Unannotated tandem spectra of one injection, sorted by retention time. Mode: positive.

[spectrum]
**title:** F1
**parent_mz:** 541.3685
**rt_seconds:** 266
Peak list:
270.186	100
271.189	23
272.201	52
273.204	6

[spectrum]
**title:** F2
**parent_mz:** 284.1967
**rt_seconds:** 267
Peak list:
146.059	18
156.078	4
158.061	8
159.066	100
160.074	15
162.051	4
171.062	4
172.074	35
173.080	8
174.055	9
175.065	43
176.068	18
177.044	5
183.066	12
184.076	37
185.083	11
186.060	13
187.090	4
188.067	10
189.071	3
198.090	39
199.091	4
202.089	3
212.106	10
213.112	5
240.164	5

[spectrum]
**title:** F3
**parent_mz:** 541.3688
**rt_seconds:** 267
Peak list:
270.188	100
271.190	19
272.202	95
273.205	9

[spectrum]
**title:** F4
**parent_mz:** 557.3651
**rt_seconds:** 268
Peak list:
159.063	4
184.064	3
270.185	68
271.193	18
272.202	100
273.206	11
284.200	25
285.206	4
286.185	5
288.198	33
289.202	3

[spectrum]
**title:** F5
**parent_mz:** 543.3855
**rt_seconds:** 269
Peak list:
270.188	33
271.191	4
272.201	100
273.204	13
288.191	9
289.198	5

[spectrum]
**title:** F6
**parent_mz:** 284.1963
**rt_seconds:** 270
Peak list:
107.084	4
120.031	4
132.043	4
134.057	4
144.053	6
146.059	25
147.065	30
155.073	5
156.083	5
158.058	14
159.067	100
160.075	16
162.055	23
168.078	5
169.074	5
172.074	36
173.080	14
174.054	13
175.062	75
176.067	16
184.075	36
185.082	14
186.058	75
187.060	7
188.072	27
198.089	17
199.089	4
200.071	5
201.074	4
202.091	9
212.099	7
213.096	4
214.133	6
216.107	8
254.148	4
269.176	4

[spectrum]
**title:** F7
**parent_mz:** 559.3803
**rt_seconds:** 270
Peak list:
270.186	33
271.190	8
272.201	100
273.205	13
288.196	61
289.199	21

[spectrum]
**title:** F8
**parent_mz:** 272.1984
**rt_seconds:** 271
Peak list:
130.064	2
159.067	45
160.070	4
168.079	3
172.075	22
173.079	3
175.063	6
184.076	16
185.083	7
186.084	4
188.077	2
198.091	3
270.186	25
272.202	100

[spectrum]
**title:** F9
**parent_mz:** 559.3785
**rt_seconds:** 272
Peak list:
86.026	6
139.136	8
217.066	5
220.016	7
229.157	7
234.807	12
270.186	30
271.188	31
272.199	100
273.210	17
274.185	7
275.110	7
286.225	8
288.194	97
289.206	10
290.202	5
297.204	6
298.220	23
299.213	5
325.022	5
326.168	6
443.300	5
481.743	8
505.147	7

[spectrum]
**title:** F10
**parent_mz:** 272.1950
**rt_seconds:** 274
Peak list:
98.010	3
100.021	3
120.045	3
130.065	7
144.083	5
145.049	5
146.062	3
147.070	9
158.056	10
159.066	98
160.072	18
162.056	5
164.884	3
168.082	10
170.055	4
172.075	50
173.080	8
174.054	10
175.063	48
176.070	6
177.041	3
184.075	60
185.082	34
186.061	32
188.070	21
189.079	3
201.074	3
213.103	4
214.111	4
247.145	4
270.185	100

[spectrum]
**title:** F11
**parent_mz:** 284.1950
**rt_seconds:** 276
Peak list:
146.059	28
147.067	15
159.066	12
172.073	14
173.079	4
174.055	28
175.063	100
176.069	6
184.076	11
185.076	4
186.055	94
188.069	33
189.076	10
198.094	6
200.072	10
201.078	4
202.088	9
214.086	5

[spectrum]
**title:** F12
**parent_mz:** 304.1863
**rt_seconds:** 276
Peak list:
80.051	10
91.058	7
126.105	10
128.074	6
130.065	14
146.064	8
147.059	8
148.072	10
159.065	44
162.054	8
172.078	8
173.088	11
174.055	18
175.065	64
176.060	18
187.104	8
188.071	35
192.071	8
200.092	10
202.077	10
203.074	14
204.063	12
213.094	9
214.081	9
214.156	14
219.070	7
222.015	8
230.123	7
242.170	7
284.207	12
286.183	8
287.057	6
287.284	8
301.202	14
302.212	100
304.189	58

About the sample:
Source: Pseudomonas aeruginosa
Instrument: microTOF LC
Preparation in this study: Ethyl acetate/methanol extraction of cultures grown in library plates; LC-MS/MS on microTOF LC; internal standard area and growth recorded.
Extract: ethyl acetate/methanol
Genotype: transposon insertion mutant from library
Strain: PA14
Study: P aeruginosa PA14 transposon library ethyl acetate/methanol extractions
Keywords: proteomics
MassIVE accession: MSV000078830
